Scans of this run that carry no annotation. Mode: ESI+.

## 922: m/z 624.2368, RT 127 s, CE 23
70.0303/31  193.0495/41  194.0538/43  204.0469/30  241.0423/28  380.2487/28  440.5154/31  495.3867/28  541.7098/31  580.1434/100

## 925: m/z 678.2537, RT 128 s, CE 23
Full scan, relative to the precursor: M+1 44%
81.0874/90  96.9220/100  133.1368/77  153.9370/83  205.9671/87

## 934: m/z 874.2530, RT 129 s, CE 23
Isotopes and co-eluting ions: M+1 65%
193.0498/5  813.2032/3  857.2272/100  858.2323/3

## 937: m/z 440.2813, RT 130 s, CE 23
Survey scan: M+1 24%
202.0659/4  311.1063/5  311.1295/100  440.2764/12

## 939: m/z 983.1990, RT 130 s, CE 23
112.8955/21  118.9350/15  146.9750/16  159.8996/17  228.9646/40  257.1580/15  349.1246/22  373.7488/17  599.1145/100  600.1179/25

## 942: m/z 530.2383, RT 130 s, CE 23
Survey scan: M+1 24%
126.8593/80  228.9663/96  235.1631/100  301.3016/88  436.3100/91

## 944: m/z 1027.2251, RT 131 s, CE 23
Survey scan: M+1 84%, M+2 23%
170.0384/11  182.7765/11  312.7894/11  351.7351/11  451.0988/20  477.7596/12  599.1155/100  600.1195/27  643.1421/24  876.8341/12

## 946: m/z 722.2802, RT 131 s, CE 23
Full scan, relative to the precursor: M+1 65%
101.1013/43  102.1279/61  121.1553/44  185.1905/43  341.1299/47  397.1815/50  402.1933/41  530.0206/43  599.1154/55  600.1212/100

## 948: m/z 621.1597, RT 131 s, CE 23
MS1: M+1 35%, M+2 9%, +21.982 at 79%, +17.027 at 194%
149.0233/2  193.0495/9  237.0757/2  577.1335/13  621.1588/100

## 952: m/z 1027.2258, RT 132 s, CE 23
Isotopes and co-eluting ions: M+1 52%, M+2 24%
323.8438/13  500.9936/14  599.1151/100  600.1211/30  840.0046/14  875.6808/13  997.8408/14

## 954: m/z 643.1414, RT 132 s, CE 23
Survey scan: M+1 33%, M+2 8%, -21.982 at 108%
643.1408/100

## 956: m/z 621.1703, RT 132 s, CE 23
149.0233/16  193.0495/63  237.0755/15  577.1334/100

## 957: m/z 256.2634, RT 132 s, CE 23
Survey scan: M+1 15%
228.9591/1  256.2632/100

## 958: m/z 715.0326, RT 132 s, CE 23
99.7826/56  103.1951/58  140.7842/49  177.7050/56  202.0894/100  208.5548/52  229.3633/53

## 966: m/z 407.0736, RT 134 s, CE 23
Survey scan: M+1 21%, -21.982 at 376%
228.9611/1  407.0732/100

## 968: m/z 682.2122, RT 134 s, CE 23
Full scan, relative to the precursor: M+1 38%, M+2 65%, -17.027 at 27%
86.1080/3  91.9103/3  193.0503/5  228.9679/7  297.7880/4  476.4959/3  577.1315/5  621.1603/4  651.0555/5  665.1855/100

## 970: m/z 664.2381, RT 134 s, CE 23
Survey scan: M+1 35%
91.1266/15  94.8989/16  193.0498/56  228.9307/15  237.0764/26  281.1044/16  498.3837/15  577.1328/100  621.1606/64  658.9472/15

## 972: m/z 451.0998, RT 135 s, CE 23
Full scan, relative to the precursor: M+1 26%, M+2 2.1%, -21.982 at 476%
228.9647/1  451.0995/100

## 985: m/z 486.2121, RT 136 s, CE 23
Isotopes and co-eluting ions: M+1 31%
58.2621/35  59.5204/26  72.2397/27  74.9428/30  161.2477/29  186.4979/26  203.7152/27  228.9554/55  228.9711/100

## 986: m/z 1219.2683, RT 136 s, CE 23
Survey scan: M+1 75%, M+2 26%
228.9702/7  599.1151/44  600.1199/5  643.1413/100  644.1439/3

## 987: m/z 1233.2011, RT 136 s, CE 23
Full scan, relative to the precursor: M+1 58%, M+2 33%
193.0493/6  237.0757/12  429.1166/6  599.1153/100  600.1187/9  621.1577/6  622.1632/5  657.0745/13  1154.2596/5  1198.2917/7

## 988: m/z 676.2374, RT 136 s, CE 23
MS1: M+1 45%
80.8787/14  98.9189/24  117.0909/100  170.1499/17  175.1334/53  201.0762/15  234.1783/16  250.0881/17  622.6819/14  666.0630/15

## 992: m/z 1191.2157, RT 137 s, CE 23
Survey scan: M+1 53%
173.9811/11  228.9586/25  228.9728/20  237.0756/13  352.7064/11  599.1152/100  600.1217/27  615.0895/30  1156.2644/24

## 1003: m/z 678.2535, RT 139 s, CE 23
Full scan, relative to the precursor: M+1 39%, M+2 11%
92.8766/43  102.1277/66  116.0375/42  228.9607/100  228.9736/72  444.9188/47  457.9422/45

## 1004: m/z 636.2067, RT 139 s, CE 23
89.0942/23  150.8542/23  159.1563/19  160.8362/21  160.9408/20  228.9662/100  632.4033/24

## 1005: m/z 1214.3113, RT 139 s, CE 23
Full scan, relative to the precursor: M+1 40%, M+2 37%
157.8065/17  228.9633/40  453.1450/21  536.6746/16  577.1359/28  599.1148/100  600.1204/43  621.1608/40  873.3692/16  1179.2577/29

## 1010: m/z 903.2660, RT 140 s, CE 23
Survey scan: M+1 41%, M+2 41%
228.9689/100  234.0370/24  268.8653/25  326.7337/50  327.1417/27  444.0964/21  599.1173/48  600.1173/51  666.1791/23  747.8741/24

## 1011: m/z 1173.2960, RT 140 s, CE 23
154.9639/10  204.8341/13  228.9670/25  437.2865/12  567.6215/12  599.1155/100  600.1189/43

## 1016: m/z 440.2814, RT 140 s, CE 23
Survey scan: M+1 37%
126.8836/3  202.0894/4  228.9675/7  310.1334/4  311.1295/100  440.2791/15

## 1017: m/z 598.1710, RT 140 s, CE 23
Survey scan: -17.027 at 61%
98.9110/6  132.8267/5  145.8179/6  150.8888/6  219.1551/5  353.1364/6  379.0585/6  519.7261/5  580.1448/8  581.1440/100

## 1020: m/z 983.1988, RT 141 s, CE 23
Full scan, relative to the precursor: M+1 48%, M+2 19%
103.8969/11  105.9072/10  155.0449/13  228.9693/19  342.4148/12  402.4738/12  407.0734/35  599.1144/100

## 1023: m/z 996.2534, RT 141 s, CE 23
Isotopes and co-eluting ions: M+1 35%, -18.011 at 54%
193.0496/100  228.9707/19  237.0755/49  385.0918/89  429.1180/44  577.1331/60  621.1593/48  769.1750/60  813.2006/35  961.2164/65

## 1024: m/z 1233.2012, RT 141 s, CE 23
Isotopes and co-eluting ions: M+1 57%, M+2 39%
202.9976/6  550.6429/7  599.1152/100  600.1199/71  601.1223/16  602.1255/7  659.0738/7  660.0776/8  661.0834/40  853.4050/6

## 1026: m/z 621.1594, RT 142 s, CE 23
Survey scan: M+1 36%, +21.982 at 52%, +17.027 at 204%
149.0233/2  193.0494/9  237.0756/2  577.1332/14  621.1585/100

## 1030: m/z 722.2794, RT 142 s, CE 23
130.8804/12  207.0660/13  215.0432/12  599.1165/31  600.1188/100  601.1214/17

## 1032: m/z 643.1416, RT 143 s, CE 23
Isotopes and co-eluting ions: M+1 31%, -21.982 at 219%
643.1410/100

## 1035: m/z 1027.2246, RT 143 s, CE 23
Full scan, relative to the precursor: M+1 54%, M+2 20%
228.9680/9  304.2184/8  451.0999/28  599.1149/100  600.1177/22  601.1240/8  818.9171/14  819.9226/8  820.9138/30  878.8656/21

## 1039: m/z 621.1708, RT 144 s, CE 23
149.0233/16  193.0495/63  237.0758/16  577.1335/100

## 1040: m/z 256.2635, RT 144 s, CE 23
202.0895/1  228.9660/1  256.2633/100

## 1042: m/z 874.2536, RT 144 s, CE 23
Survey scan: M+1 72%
193.0497/7  237.0754/4  813.2014/6  857.2271/100

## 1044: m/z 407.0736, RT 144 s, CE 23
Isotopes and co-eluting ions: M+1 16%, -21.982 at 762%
228.9687/1  407.0735/100

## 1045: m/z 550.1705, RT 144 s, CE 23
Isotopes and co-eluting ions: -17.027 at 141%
96.9002/13  154.1389/15  228.9600/32  228.9733/27  533.1439/100

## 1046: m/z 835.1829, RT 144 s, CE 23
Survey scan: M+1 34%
228.9644/1  258.8347/1  356.0719/1  599.1140/2  818.2115/1  835.1824/100

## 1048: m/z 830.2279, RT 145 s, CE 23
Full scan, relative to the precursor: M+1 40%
193.0494/8  194.0531/3  355.0697/9  814.2014/5  815.2068/100

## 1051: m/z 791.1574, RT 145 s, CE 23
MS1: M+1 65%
214.9180/100  228.9643/53  232.9286/73  473.0358/24  585.8902/24  599.1169/48  661.0857/60  735.2603/23  743.5477/27  791.1512/51

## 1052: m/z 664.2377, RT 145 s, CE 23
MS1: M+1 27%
149.0235/24  193.0501/41  202.0895/38  228.9680/36  237.0746/28  239.9582/20  577.1307/100  620.0319/19  621.1591/87  636.6006/20

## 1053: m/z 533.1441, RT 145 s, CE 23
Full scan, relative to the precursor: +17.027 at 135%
131.0490/4  149.0233/17  175.0753/40  193.0498/3  202.0895/1  228.9642/2  533.1450/100

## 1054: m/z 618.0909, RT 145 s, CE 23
117.0910/100  118.0945/25  175.1332/58  176.1368/26  202.0895/27  228.9619/14  233.1745/32  388.3911/14  548.1201/15  600.4426/15

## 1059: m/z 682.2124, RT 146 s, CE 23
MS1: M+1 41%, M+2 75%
175.9274/5  202.0894/9  203.9849/5  228.9607/7  450.1297/5  453.9345/7  577.1327/10  665.1859/100  666.1882/6

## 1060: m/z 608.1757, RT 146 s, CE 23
138.9243/47  202.0895/100  206.1273/53  364.8980/57  378.2495/50  572.5734/57

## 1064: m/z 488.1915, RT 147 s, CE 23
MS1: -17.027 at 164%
85.0537/31  109.9777/31  156.9272/31  162.0172/28  179.8600/29  228.9651/100  380.1386/30  442.2552/49  467.1271/35  470.0788/32

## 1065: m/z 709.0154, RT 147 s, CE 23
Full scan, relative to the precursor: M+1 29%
599.1153/100  600.1194/4  651.0565/15  709.0151/32

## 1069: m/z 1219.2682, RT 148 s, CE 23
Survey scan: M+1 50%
202.0893/3  599.1148/32  600.1196/6  643.1414/100

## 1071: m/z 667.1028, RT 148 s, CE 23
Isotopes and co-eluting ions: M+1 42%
90.9768/28  128.1315/10  206.2004/10  214.0402/9  228.9671/13  529.8501/10  578.1362/10  579.1372/18  599.1151/100  623.1641/9

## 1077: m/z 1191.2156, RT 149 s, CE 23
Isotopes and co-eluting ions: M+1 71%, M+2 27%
169.9231/10  202.0895/19  228.9664/15  524.3354/13  599.1152/100  600.1205/35  615.0897/14  753.3068/11  887.5626/11  961.4751/11

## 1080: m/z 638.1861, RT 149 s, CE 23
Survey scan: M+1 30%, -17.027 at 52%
228.9668/6  577.1364/6  621.1597/100

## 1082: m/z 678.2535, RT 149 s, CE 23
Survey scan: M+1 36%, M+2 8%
133.9205/45  167.0202/48  228.9629/100  236.7934/55  246.9920/46  254.0196/47  508.5421/44  612.1973/47  642.5568/48

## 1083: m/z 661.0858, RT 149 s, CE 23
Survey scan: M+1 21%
82.9449/2  103.0753/1  193.0494/1  228.9691/1  589.0632/1  601.1205/1  633.0910/2  661.0853/100

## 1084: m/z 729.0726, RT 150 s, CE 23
228.9663/3  312.2151/4  409.1348/4  566.4155/4  599.1153/100  679.6420/4  702.3654/3  711.0103/5  725.7900/4

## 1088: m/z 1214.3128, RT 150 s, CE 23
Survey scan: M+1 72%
185.0284/9  228.9590/17  228.9715/13  278.8211/9  577.1360/16  599.1162/100  600.1199/27  601.1220/10  621.1594/25  1122.3894/10

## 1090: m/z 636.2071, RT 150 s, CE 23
163.8794/79  288.9352/100  365.0308/81  560.9337/86  613.1571/93

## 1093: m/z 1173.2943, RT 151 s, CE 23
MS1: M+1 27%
185.0181/9  265.3157/9  437.8210/9  554.7179/10  593.8167/8  599.1144/100  600.1199/38  600.8522/10  890.9869/10  935.8022/10

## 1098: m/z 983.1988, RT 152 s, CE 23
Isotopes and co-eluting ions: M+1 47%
123.9852/9  131.9122/9  142.9161/9  156.0022/9  228.9664/23  240.9771/9  390.4527/9  407.0735/35  599.1149/100  721.3935/10

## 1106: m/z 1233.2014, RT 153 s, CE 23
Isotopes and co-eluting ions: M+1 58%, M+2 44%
193.0500/5  237.0758/6  429.1197/4  599.1154/100  600.1187/10  621.1600/5  622.1635/5  657.0750/17  1006.2507/6  1198.2913/5

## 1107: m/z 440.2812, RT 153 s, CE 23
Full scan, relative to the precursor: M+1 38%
74.0624/4  126.1062/4  147.1466/5  169.0184/4  169.8058/5  206.1230/5  210.7931/5  228.9670/14  311.1295/100  440.2819/14

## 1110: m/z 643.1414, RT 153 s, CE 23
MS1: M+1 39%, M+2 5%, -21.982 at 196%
643.1411/100

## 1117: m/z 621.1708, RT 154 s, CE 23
149.0233/14  193.0495/54  237.0757/14  577.1335/100

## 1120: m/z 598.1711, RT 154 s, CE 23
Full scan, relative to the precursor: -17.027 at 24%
100.9732/9  219.0650/10  397.1551/9  581.1447/100

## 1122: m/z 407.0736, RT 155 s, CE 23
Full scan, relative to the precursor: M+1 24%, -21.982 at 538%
228.9652/1  407.0735/100

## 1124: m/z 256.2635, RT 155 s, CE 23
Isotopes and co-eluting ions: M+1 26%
228.9701/1  256.2632/100

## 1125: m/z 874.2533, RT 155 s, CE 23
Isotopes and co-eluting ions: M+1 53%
193.0498/8  228.9624/4  813.1959/6  857.2266/100  858.2341/3

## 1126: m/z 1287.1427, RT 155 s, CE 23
599.1155/80  600.1178/22  601.1234/5  651.0544/4  653.0544/4  709.0155/16  710.0174/17  711.0128/100  712.0158/4  729.0247/7

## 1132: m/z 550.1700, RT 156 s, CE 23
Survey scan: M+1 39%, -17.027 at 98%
272.0334/11  280.7212/12  323.0412/12  533.1426/100

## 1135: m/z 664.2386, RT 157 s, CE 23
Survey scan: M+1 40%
82.1110/18  109.0519/19  193.0501/36  228.9676/57  391.8284/19  424.4452/17  577.1334/100  621.1534/22  637.4135/19

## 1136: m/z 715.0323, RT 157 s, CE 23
79.0384/30  101.1151/30  117.0911/40  228.9700/36  240.2266/28  503.1596/29  568.1824/27  594.2427/27  599.1175/100  668.6532/33

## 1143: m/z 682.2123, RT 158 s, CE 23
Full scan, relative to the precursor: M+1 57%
228.9680/27  267.8223/12  331.7321/11  487.4380/12  534.1750/14  577.1298/19  599.1138/15  621.1597/13  651.0558/19  665.1860/100

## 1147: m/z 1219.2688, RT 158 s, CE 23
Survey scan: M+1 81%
228.9706/5  599.1151/36  600.1189/9  643.1415/100

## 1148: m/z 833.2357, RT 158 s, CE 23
193.0495/5  194.0534/3  256.8216/3  355.0699/8  356.0696/5  599.1151/6  815.2095/7  816.2097/100

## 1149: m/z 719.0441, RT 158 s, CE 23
142.9384/12  599.1154/100

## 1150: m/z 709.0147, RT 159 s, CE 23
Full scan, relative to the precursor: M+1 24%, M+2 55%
599.1153/100  600.1192/5  651.0576/10  709.0153/34

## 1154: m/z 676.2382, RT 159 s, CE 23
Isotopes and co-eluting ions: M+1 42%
106.0885/18  117.0909/100  118.0942/41  175.1327/45  176.1367/22  228.9620/42  389.0382/19  464.1656/20  550.0577/19  647.0892/20

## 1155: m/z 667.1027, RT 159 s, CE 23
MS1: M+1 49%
90.9767/24  96.1005/7  116.9668/6  131.8464/8  228.9689/27  350.3413/7  380.1695/7  579.1377/13  599.1161/100  623.1648/10

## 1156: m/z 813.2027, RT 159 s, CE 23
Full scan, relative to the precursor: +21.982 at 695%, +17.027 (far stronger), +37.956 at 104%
149.0232/2  193.0494/35  237.0756/10  385.0914/6  429.1175/2  769.1746/5  813.2008/100

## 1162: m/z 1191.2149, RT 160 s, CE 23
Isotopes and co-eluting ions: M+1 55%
202.0892/15  228.9660/10  245.7965/11  599.1158/100  600.1190/32  601.1238/10  716.2689/9  858.7382/11  921.3647/9  1015.6841/10

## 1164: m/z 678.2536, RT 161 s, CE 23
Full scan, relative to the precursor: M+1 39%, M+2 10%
112.0965/78  147.9400/61  171.8958/64  179.2203/71  184.8156/56  202.0893/100  228.9615/87  228.9742/77  236.1116/58  422.4193/69

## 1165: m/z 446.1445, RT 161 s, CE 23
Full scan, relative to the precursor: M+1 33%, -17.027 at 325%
96.0440/33  139.9714/32  228.9662/100  429.1167/67

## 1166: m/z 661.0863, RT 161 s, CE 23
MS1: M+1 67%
82.9449/2  193.0499/1  228.9700/1  589.0635/1  601.1210/1  633.0903/2  661.0855/100

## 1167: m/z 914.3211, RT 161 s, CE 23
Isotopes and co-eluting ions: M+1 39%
102.1276/100  202.0892/4  228.9667/6  599.1170/8

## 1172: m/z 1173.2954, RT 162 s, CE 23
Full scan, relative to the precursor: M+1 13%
148.8250/7  202.0892/14  445.4849/7  497.3002/8  599.1154/100  600.1190/31  601.1229/8  603.1871/7  606.9055/6  1009.4655/7

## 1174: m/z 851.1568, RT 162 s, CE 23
274.8208/25  599.1147/59  791.1572/22  851.1520/100

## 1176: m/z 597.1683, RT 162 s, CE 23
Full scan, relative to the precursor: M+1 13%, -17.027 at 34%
202.0894/5  228.9718/7  579.1393/5  580.1422/100

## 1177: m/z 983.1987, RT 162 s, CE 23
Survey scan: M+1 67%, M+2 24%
228.9621/10  248.0915/8  276.0501/8  286.1644/10  365.3641/8  380.4307/8  407.0740/25  559.9686/8  599.1155/100  600.1171/9

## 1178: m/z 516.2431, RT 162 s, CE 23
123.9148/1  177.7802/1  228.9660/3  255.1953/1  356.1271/1  390.6689/1  516.2429/100

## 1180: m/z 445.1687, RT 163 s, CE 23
97.1066/89  139.9923/88  260.2776/76  297.0282/83  400.4032/80  416.8618/100

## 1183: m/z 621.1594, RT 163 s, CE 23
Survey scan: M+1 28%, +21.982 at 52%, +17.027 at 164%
149.0232/2  193.0494/7  237.0754/2  577.1332/14  621.1587/100

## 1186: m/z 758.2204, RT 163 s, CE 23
221.0849/22  239.0952/18  281.0509/46  299.0616/100  341.0180/20  355.0699/51  359.0287/38  415.0362/40  429.0885/65  503.1081/75

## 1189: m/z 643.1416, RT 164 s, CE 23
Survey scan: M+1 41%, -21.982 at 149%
228.9615/1  643.1412/100

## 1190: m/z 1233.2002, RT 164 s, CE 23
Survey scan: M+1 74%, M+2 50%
193.0497/5  228.9669/7  237.0759/6  429.1169/7  599.1155/100  600.1192/14  621.1604/7  657.0749/15  1006.2458/4  1198.2914/4

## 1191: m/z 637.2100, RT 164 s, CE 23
69.8937/12  84.0507/8  203.0856/45  228.9691/39  498.3772/10  577.1324/10  620.1835/100  621.1600/40

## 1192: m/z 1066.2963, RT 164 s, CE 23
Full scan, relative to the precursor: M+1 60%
193.0497/7  429.1177/9  599.1155/12  600.1202/5  1005.2424/5  1049.2693/100  1050.2722/5

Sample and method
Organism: Homo sapiens
Instrument: Thermo Orbitrap Exploris 240
Preparation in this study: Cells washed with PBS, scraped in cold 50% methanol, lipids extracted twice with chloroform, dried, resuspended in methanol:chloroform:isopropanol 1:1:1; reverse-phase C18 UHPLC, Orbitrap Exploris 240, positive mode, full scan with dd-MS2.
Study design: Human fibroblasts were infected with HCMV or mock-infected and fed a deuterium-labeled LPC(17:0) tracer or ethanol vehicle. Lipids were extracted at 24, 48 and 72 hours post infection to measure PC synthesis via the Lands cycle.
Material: cultured fibroblast cells
Time: 72 hours post infection
Strain: HFF-hTERT fibroblasts
Treatment: mock infection
Data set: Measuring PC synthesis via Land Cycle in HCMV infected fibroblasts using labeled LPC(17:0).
